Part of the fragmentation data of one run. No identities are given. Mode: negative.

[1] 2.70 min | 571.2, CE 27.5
m/z       intensity
451.2     1000
481.3     707
409.2     357
553.2     249
452.3     194
511.3     163
482.4     126
410.3     59
493.2     52
554.3     48

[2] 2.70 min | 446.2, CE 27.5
m/z       intensity
366.2     1000
367.2     189
429.1     146
364.1     143
334.2     65
402.1     45
401.1     36
430.2     34
428.2     29
335.1     24

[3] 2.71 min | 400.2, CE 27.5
m/z       intensity
383.1     1000
192.0     454
207.0     182
190.1     86
319.2     15
146.1     13
381.4     13

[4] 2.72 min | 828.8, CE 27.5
m/z       intensity
414.1     1000
338.1     348
355.1     116
294.0     55
282.2     25
396.3     12

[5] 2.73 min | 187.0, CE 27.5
m/z       intensity
186.9     1000
106.9     492
79.9      293
80.8      259
108.0     28
142.9     15
169.2     12
125.0     9

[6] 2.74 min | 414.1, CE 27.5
m/z       intensity
355.1     1000
338.1     348
396.1     57
282.1     30
397.1     25

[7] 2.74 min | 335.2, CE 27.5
m/z       intensity
317.2     1000
255.2     981
96.9      795
307.1     726
291.2     299
318.1     240
149.0     225
308.1     192
256.2     158
211.1     139

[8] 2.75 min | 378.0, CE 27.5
m/z       intensity
334.1     1000
361.0     787
335.2     21
362.0     20
287.2     12

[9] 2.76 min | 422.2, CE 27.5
m/z       intensity
405.1     1000
378.1     162
406.1     92
334.1     28
287.1     14

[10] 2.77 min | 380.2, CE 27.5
m/z       intensity
363.1     1000
364.2     203
335.1     150
362.0     110
336.0     30
361.2     11
246.0     10

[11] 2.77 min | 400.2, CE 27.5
m/z       intensity
192.0     1000
383.2     830
207.1     451
190.1     225
382.6     90
146.0     23
356.1     19
150.1     19

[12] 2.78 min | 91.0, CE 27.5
m/z       intensity
91.0      1000
70.8      73
59.0      49
88.9      39

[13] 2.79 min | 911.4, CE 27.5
m/z       intensity
867.4     1000
868.4     388
823.5     141
824.5     58
901.5     50
891.9     33
892.6     30
894.4     25
886.8     24
893.5     21

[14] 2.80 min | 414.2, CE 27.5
m/z       intensity
355.1     1000
338.1     320
396.2     68
337.4     59
397.2     57
369.3     44
282.0     39
356.0     39
339.2     26
341.1     17

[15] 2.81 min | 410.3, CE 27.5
m/z       intensity
281.2     1000
392.2     982
263.1     396
128.0     272
393.2     199
282.2     167
219.2     116
366.2     88
391.2     59
264.2     55

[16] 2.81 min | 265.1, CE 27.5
m/z       intensity
192.9     1000
223.2     723
237.1     529
250.1     257
160.1     220
194.0     219
231.1     165
206.0     154
178.0     149
179.1     107

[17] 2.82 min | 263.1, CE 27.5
m/z       intensity
97.9      1000
116.0     765
142.1     269
177.5     120
188.1     111
179.0     83
100.0     82
114.9     72
206.9     68
219.2     55

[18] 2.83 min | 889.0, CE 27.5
m/z       intensity
665.5     1000
870.4     508
869.4     469
666.4     466
856.5     418
844.7     378
839.7     346
865.4     306
871.2     279
843.5     254

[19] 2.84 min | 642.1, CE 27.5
m/z       intensity
633.1     1000
370.3     250
495.9     90
624.6     85
273.2     77
634.1     63
620.9     50
371.2     48
623.8     45
623.1     44

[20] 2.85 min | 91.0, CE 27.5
m/z       intensity
90.9      1000
70.9      110
59.0      57
89.2      29

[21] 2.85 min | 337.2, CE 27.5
m/z       intensity
257.2     1000
96.9      206
258.2     130
294.2     64
318.9     42
293.3     24

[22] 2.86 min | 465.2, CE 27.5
m/z       intensity
272.0     1000
273.1     120
190.0     118
270.9     111
192.1     82
191.0     34
447.3     27
148.1     14

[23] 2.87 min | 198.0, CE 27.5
m/z       intensity
181.1     1000
72.0      12
198.0     10

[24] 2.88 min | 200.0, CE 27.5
m/z       intensity
183.1     1000
182.0     174
72.0      12

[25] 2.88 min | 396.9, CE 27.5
m/z       intensity
198.0     1000
181.0     27

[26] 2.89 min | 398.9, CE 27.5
m/z       intensity
198.0     1000
199.0     821
200.1     213
181.0     12

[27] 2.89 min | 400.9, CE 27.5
m/z       intensity
200.0     1000
198.0     860
199.0     857
201.0     712
383.1     58
192.1     44
183.2     20
326.2     17
207.0     16
181.0     13

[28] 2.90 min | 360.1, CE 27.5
m/z       intensity
270.0     1000
312.1     489
198.0     221
300.0     53
342.0     39
240.2     20
282.1     15

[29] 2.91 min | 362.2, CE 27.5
m/z       intensity
272.0     1000
314.1     561
271.0     533
313.2     367
200.1     229
270.0     146
199.1     74
198.1     62
302.1     57
344.0     49

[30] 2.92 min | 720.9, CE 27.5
m/z       intensity
360.1     1000
270.0     242
312.0     115
294.0     25
300.0     13
282.2     12

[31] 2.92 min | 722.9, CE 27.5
m/z       intensity
360.0     1000
361.0     284
270.0     246
312.0     105
271.0     53
294.1     31
313.1     28
362.1     20
299.9     12
240.0     11

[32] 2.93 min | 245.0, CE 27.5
m/z       intensity
201.3     1000
200.7     32

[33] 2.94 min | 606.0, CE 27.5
m/z       intensity
360.1     1000
270.0     165
198.0     96
312.1     47
414.2     43
574.9     25
586.9     13
562.4     12
180.9     11

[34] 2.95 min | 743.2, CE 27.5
m/z       intensity
653.1     1000
581.0     407
563.0     168
491.1     85
360.1     78
654.2     72
582.2     62
292.2     52
270.0     50
312.0     21

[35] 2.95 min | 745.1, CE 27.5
m/z       intensity
655.1     1000
654.1     519
583.1     323
582.1     145
565.1     143
653.0     62
564.0     55
384.1     51
493.1     47
360.0     40

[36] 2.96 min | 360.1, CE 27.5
m/z       intensity
270.0     1000
312.0     390
198.1     250
342.0     78
300.0     55
324.1     54
282.0     24
240.2     12

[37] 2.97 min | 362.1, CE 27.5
m/z       intensity
272.0     1000
271.1     468
314.0     390
313.1     213
200.1     203
270.1     135
344.1     79
199.1     78
343.0     65
326.1     59

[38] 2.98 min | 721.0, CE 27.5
m/z       intensity
360.0     1000
270.0     224
312.0     74
711.2     74
294.2     18
362.1     15
698.6     13
702.1     11
240.0     10

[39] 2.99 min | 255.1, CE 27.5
m/z       intensity
240.0     1000
212.1     300
241.1     202
255.2     105
213.0     31
211.2     31

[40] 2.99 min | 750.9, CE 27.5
m/z       intensity
375.2     1000
255.1     356
631.1     20

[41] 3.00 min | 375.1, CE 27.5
m/z       intensity
255.1     1000
241.1     27
164.0     18
330.2     14
209.1     11
256.2     10

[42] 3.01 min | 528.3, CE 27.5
m/z       intensity
366.1     1000
334.1     335
367.2     156
390.1     59
335.2     50
348.2     26
496.2     15
408.1     14
391.1     13
346.2     12

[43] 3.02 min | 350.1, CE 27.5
m/z       intensity
306.1     1000
332.1     37

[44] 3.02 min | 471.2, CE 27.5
m/z       intensity
309.1     1000
233.2     50
277.1     44
333.2     25
265.1     21
351.2     11

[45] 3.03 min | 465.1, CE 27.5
m/z       intensity
272.0     1000
190.0     144
273.1     111
271.2     109
192.0     75
191.0     41
270.2     17
446.2     15
447.1     15
148.0     13

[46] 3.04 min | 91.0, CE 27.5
m/z       intensity
90.9      1000
71.0      63
59.0      47
89.0      25

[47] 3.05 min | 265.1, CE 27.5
m/z       intensity
193.9     1000
206.1     123
195.0     97
223.0     39
151.9     35
237.0     23
265.0     17
207.1     15
231.1     14

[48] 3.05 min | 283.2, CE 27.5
m/z       intensity
265.0     1000
255.2     159
266.1     159
241.1     82
240.1     61
268.0     24
256.2     22
238.2     15
254.3     14
242.2     11

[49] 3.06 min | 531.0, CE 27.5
m/z       intensity
265.3     1000

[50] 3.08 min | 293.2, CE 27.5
m/z       intensity
249.1     1000
250.0     86

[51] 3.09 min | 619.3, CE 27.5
m/z       intensity
575.4     1000
505.3     743
448.2     625
601.2     414
454.3     383
357.3     376
576.4     369
340.1     310
226.1     260
335.2     243

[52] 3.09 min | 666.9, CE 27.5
m/z       intensity
651.2     1000
655.6     565
646.7     415
576.0     189
647.3     172
640.0     166
483.7     123
653.1     116
649.3     80
477.6     71

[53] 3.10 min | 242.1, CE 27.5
m/z       intensity
225.1     1000

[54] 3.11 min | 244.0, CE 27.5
m/z       intensity
226.9     1000
225.9     67

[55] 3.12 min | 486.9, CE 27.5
m/z       intensity
242.0     1000
243.9     831
243.1     146
224.9     62
227.0     55

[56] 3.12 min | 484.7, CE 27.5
m/z       intensity
242.1     1000
225.0     37

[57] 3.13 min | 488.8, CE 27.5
m/z       intensity
244.0     1000
242.0     459
243.0     451
245.0     413
226.9     46
265.2     41
226.1     27
227.9     20
224.9     15
221.1     11

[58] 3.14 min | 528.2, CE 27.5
m/z       intensity
366.1     1000
334.2     275
367.2     149
335.3     52
390.1     43
508.9     41
510.2     39
300.1     27
496.2     18
408.0     14

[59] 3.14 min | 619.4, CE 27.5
m/z       intensity
575.4     1000
576.5     391
226.1     231
208.1     162
409.2     151
211.0     96
375.1     92
601.2     91
504.4     87
456.0     73

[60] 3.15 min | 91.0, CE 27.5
m/z       intensity
91.0      1000
59.0      69
88.9      51
71.0      46

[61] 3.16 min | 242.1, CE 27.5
m/z       intensity
225.0     1000
226.0     99
197.1     20
223.1     19
198.1     11
72.0      11

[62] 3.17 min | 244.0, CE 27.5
m/z       intensity
226.9     1000
228.0     82
225.9     80
199.1     46
200.1     33
201.0     20
225.2     18
198.4     17
216.1     13

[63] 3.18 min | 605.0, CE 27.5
m/z       intensity
414.1     1000
412.2     132
588.0     51
397.2     24
587.1     16
395.0     13
585.8     11

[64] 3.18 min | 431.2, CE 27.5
m/z       intensity
351.1     1000
319.1     797
349.2     525
352.2     193
350.4     180
320.3     167
275.1     132
273.3     111
305.1     111
243.0     54

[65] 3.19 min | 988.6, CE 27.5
m/z       intensity
957.7     1000
966.7     884
958.5     302
970.9     185
967.5     144
970.0     140
971.5     85
948.8     82
949.5     67
972.1     32

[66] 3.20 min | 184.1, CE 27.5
m/z       intensity
165.0     1000
138.9     886
89.1      604
141.1     410
139.8     219
143.0     132
154.0     132
137.1     131
123.1     128
167.0     109

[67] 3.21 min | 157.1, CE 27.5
m/z       intensity
157.1     1000
113.0     82
139.1     79
112.2     38
127.0     13
97.0      11
129.1     10

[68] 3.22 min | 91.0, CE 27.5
m/z       intensity
90.9      1000
70.9      81
58.9      67
88.9      36
61.0      7

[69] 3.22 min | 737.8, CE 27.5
m/z       intensity
707.2     1000
719.2     987
677.1     939
692.5     938
693.3     552
694.2     474
701.5     437
714.8     405
691.4     395
647.4     386

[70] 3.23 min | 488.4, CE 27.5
m/z       intensity
408.2     1000
409.3     224
376.1     96
406.2     91
265.1     39
470.2     19
377.2     16
469.1     15
471.1     14
444.0     11

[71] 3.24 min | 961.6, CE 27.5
m/z       intensity
939.7     1000
940.6     195
882.2     165
904.0     125
877.7     96
930.7     71
931.5     65
855.5     61
856.4     57
678.3     38

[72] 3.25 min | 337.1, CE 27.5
m/z       intensity
293.1     1000
294.0     108
292.2     31

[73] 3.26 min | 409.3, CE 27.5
m/z       intensity
329.2     1000
330.3     214
390.4     36
391.2     21
363.9     17

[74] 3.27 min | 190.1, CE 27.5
m/z       intensity
148.0     1000
147.0     67
149.1     58
190.0     35
171.8     17
145.0     13
163.1     11

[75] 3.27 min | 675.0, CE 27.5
m/z       intensity
337.1     1000
293.1     344
277.1     85
338.1     82
278.0     29
294.3     27
292.0     16
586.9     14
656.3     13

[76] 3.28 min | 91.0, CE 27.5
m/z       intensity
91.0      1000
71.0      83
59.0      49
88.8      32

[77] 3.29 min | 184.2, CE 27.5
m/z       intensity
165.0     1000
139.0     510
141.1     491
89.0      400
151.1     153
92.1      120
167.1     114
140.0     101
164.3     89
175.0     89

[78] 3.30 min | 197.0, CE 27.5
m/z       intensity
125.0     1000
165.0     309
180.9     103
153.1     65
178.7     44
126.0     29
133.9     21
154.0     15
152.0     13
179.8     13

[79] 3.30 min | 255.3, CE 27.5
m/z       intensity
211.1     1000
236.2     306
212.1     275
255.2     262
179.9     161
237.1     150
210.0     134
131.0     113
74.0      50
193.2     45

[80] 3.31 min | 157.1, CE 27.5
m/z       intensity
157.1     1000
113.1     44
139.0     31
112.1     16
138.2     12
114.0     8
128.9     7
95.1      5

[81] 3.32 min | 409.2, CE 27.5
m/z       intensity
329.2     1000
330.3     157
282.1     151
281.2     114
364.1     71
180.0     71
392.2     64
125.0     45
391.3     44
204.0     34

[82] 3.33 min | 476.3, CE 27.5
m/z       intensity
281.0     1000
282.1     101
432.3     27
458.2     27
194.1     26
457.3     22
253.1     16
453.6     11
431.4     10

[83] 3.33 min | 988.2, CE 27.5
m/z       intensity
966.8     1000
966.0     586
957.1     124
969.8     111
968.9     103
958.2     60
977.7     47
865.3     39
971.2     25
972.3     20

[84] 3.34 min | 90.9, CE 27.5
m/z       intensity
90.9      1000
70.9      63
59.0      55
89.0      37

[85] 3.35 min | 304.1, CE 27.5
m/z       intensity
260.1     1000
184.1     37
99.0      24
173.1     22
285.0     18
226.1     18
261.0     16
125.9     14
286.2     14
241.9     13

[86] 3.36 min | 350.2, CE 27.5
m/z       intensity
263.0     1000
245.0     184
211.1     118
332.1     23
264.1     21
306.2     14
331.0     13
307.2     10

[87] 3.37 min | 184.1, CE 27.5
m/z       intensity
165.0     1000
139.1     780
88.9      397
166.0     206
140.0     183
57.1      92
153.0     91
109.2     70
155.1     69
167.1     68

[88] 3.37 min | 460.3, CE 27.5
m/z       intensity
281.0     1000
282.1     135
137.0     31
441.4     11

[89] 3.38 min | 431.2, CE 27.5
m/z       intensity
349.1     1000
319.1     736
351.2     719
305.3     460
273.2     247
350.3     238
275.1     196
241.3     107
352.3     106
320.1     100

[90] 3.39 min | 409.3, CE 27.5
m/z       intensity
329.3     1000
330.3     157
391.1     31
392.3     29
365.1     25
166.9     20
364.1     16
281.1     12
219.2     12
241.3     11

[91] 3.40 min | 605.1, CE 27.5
m/z       intensity
414.1     1000
412.1     191
588.1     39
397.2     17

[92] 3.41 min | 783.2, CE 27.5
m/z       intensity
774.2     1000
765.1     198
775.3     115
719.4     67
765.9     67
648.3     36
720.5     31
736.8     17
745.7     16
766.5     14

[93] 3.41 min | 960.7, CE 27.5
m/z       intensity
940.6     1000
939.3     502
929.7     499
937.6     475
942.6     468
863.9     337
897.2     287
941.7     272
946.9     266
938.4     261

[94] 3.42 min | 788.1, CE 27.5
m/z       intensity
778.6     1000
779.7     186
769.7     92
728.3     44
770.6     40
729.3     18
335.2     16
709.9     11
710.6     11

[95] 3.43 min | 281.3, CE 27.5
m/z       intensity
263.1     1000
264.1     77
219.2     42
237.4     11

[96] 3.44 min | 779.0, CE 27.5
m/z       intensity
734.3     1000
724.4     897
748.0     781
761.3     732
733.0     530
666.7     511
715.7     489
598.3     408
605.0     405
698.7     391

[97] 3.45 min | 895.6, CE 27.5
m/z       intensity
865.2     1000
880.0     953
871.2     945
880.6     704
872.0     294
856.1     274
866.1     230
849.9     187
850.6     153
877.0     132

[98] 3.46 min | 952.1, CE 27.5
m/z       intensity
927.9     1000
928.7     982
922.6     947
936.9     932
921.9     606
937.6     594
913.2     552
907.2     350
919.5     227
933.9     201

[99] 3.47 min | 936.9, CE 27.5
m/z       intensity
905.9     1000
913.3     70
918.8     37
917.3     34
919.5     31
877.7     24
914.8     23
926.2     22
914.1     22
904.1     18

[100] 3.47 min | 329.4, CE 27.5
m/z       intensity
271.2     1000
311.2     372
272.1     135
312.1     85
253.1     59
285.3     36
267.2     35
254.1     22
136.9     18
286.2     14

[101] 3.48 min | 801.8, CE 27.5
m/z       intensity
792.8     1000
783.7     102
757.3     42
756.4     40
784.6     37
794.0     21
724.1     18
758.5     12
655.4     11

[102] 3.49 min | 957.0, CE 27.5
m/z       intensity
934.3     1000
935.2     337
925.4     160
926.3     70
936.3     57
634.5     47
941.4     33
897.7     31
924.2     18
609.5     17

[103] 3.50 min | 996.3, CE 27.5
m/z       intensity
977.9     1000
978.6     439
969.2     105
965.6     89
973.7     71
938.3     68
964.6     61
732.3     49
956.7     40
951.4     40

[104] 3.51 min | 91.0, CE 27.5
m/z       intensity
91.1      1000
71.0      64
59.1      56
88.9      22

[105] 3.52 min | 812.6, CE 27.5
m/z       intensity
803.5     1000
804.1     838
778.4     95
740.5     63
683.7     45
795.4     44
685.0     39
739.5     38
756.6     34
780.6     30

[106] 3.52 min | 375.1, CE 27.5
m/z       intensity
243.1     1000
331.1     75
332.1     31
315.0     23
313.1     17
285.0     15
162.1     12

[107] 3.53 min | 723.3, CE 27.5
m/z       intensity
707.8     1000
712.0     107
703.3     99
696.9     59
689.1     43
709.3     33
667.0     32
707.1     25
477.8     21
710.4     18

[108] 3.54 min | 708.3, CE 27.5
m/z       intensity
693.3     1000
678.6     552
694.0     446
684.3     384
684.9     179
669.7     94
690.6     80
663.2     68
664.0     65
695.4     52

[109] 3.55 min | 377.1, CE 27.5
m/z       intensity
297.1     1000
298.2     253
332.2     100
333.3     21
244.1     14
358.8     11
243.2     11

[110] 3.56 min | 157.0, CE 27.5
m/z       intensity
157.0     1000
139.0     59
113.1     59
125.0     23
96.9      10
128.9     9
111.0     8
95.0      8
116.0     7
102.1     6

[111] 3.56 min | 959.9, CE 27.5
m/z       intensity
941.8     1000
929.2     670
942.5     507
943.1     398
928.5     354
935.7     287
920.0     253
936.5     193
920.7     179
937.5     173

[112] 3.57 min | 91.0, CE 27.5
m/z       intensity
91.0      1000
70.9      50
58.9      44
88.9      17

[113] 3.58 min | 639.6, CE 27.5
m/z       intensity
624.9     1000
618.8     527
614.7     477
619.5     290
623.5     280
609.5     229
625.7     193
608.6     182
615.4     163
627.6     156

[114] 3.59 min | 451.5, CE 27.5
m/z       intensity
225.1     1000
433.3     485
434.4     147
367.3     142
226.1     114
351.3     26
368.3     24
333.2     23
309.3     21

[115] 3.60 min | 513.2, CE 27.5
m/z       intensity
451.4     1000
495.3     81
496.3     19
494.1     19
396.2     12

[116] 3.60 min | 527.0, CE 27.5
m/z       intensity
451.4     1000
482.3     262
509.4     260
510.4     207
507.9     152
483.2     111
378.3     110
496.2     96
364.3     93
516.9     88

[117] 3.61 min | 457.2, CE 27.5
m/z       intensity
345.2     1000
377.2     997
375.1     516
378.3     227
346.2     177
343.1     173
313.2     159
376.2     136
311.2     61
344.1     36

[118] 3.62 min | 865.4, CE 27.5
m/z       intensity
641.5     1000
856.1     489
613.0     333
642.4     159
454.3     103
765.2     100
632.5     96
828.0     82
605.8     78
848.0     57

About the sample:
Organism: Rattus norvegicus
MS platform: Thermo Q Exactive Orbitrap
Sample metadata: material: brain tissue; method: negative mode, reversed phase C18-PFP; chromatography: Reversed phase; ACE Excel 2 C18-PFP (100 x 2.1mm, 2um)
Dataset: Cocaine administration and withdrawal
Accession: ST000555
